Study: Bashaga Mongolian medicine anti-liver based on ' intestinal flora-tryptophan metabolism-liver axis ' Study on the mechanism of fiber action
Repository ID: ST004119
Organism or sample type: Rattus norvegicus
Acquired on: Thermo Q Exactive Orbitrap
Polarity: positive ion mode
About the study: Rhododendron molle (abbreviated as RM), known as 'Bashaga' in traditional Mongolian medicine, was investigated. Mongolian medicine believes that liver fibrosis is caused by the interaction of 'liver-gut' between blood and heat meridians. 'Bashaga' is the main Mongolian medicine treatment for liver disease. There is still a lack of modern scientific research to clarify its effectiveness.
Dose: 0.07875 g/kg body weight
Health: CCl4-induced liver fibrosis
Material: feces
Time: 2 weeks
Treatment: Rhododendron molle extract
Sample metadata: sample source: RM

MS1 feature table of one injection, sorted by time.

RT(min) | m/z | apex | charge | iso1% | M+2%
6.28 | 245.2263 | 1.0e6 | - | - | -
6.28 | 518.2790 | 1.0e6 | - | - | -
6.28 | 207.1381 | 9.8e5 | - | - | -
6.28 | 257.1535 | 9.2e5 | - | - | -
6.28 | 513.3555 | 9.1e5 | 1 | 28 | -
6.28 | 531.2733 | 8.8e5 | - | - | -
6.28 | 121.1015 | 8.4e5 | - | - | -
6.28 | 163.1482 | 7.7e5 | - | - | -
6.28 | 219.1743 | 7.6e5 | - | - | -
6.28 | 209.1536 | 7.0e5 | - | - | -
6.28 | 223.1693 | 6.8e5 | - | - | -
6.28 | 488.2461 | 6.7e5 | - | - | -
6.28 | 395.3308 | 6.5e5 | - | - | -
6.28 | 685.4573 | 6.1e5 | - | - | -
6.28 | 237.1848 | 6.0e5 | - | - | -
6.28 | 449.3257 | 5.8e5 | - | - | -
6.28 | 377.3203 | 5.5e5 | - | - | -
6.28 | 441.2248 | 5.5e5 | - | - | -
6.28 | 205.1587 | 5.4e5 | - | - | -
6.28 | 243.1744 | 5.2e5 | - | - | -
6.28 | 490.2463 | 5.0e5 | - | - | -
6.28 | 229.1587 | 4.6e5 | - | - | -
6.28 | 191.1794 | 4.5e5 | - | - | -
6.28 | 213.1637 | 4.4e5 | - | - | -
6.28 | 301.2161 | 4.3e5 | - | - | -
6.28 | 804.4576 | 4.2e5 | - | - | -
6.28 | 179.1431 | 4.1e5 | - | - | -
6.28 | 529.2720 | 4.1e5 | - | - | -
6.28 | 192.9764 | 4.0e5 | - | - | -
6.28 | 219.1380 | 3.9e5 | - | - | -
6.28 | 839.5101 | 3.6e5 | - | - | -
6.28 | 123.1171 | 3.4e5 | - | - | -
6.28 | 533.2687 | 3.3e5 | - | - | -
6.28 | 191.1431 | 3.2e5 | - | - | -
6.28 | 447.2719 | 3.1e5 | - | - | -
6.28 | 398.3137 | 2.9e5 | - | - | -
6.28 | 137.0962 | 2.9e5 | - | - | -
6.28 | 529.2494 | 2.8e5 | - | - | -
6.28 | 467.3164 | 2.7e5 | - | - | -
6.28 | 516.3737 | 2.6e5 | - | - | -
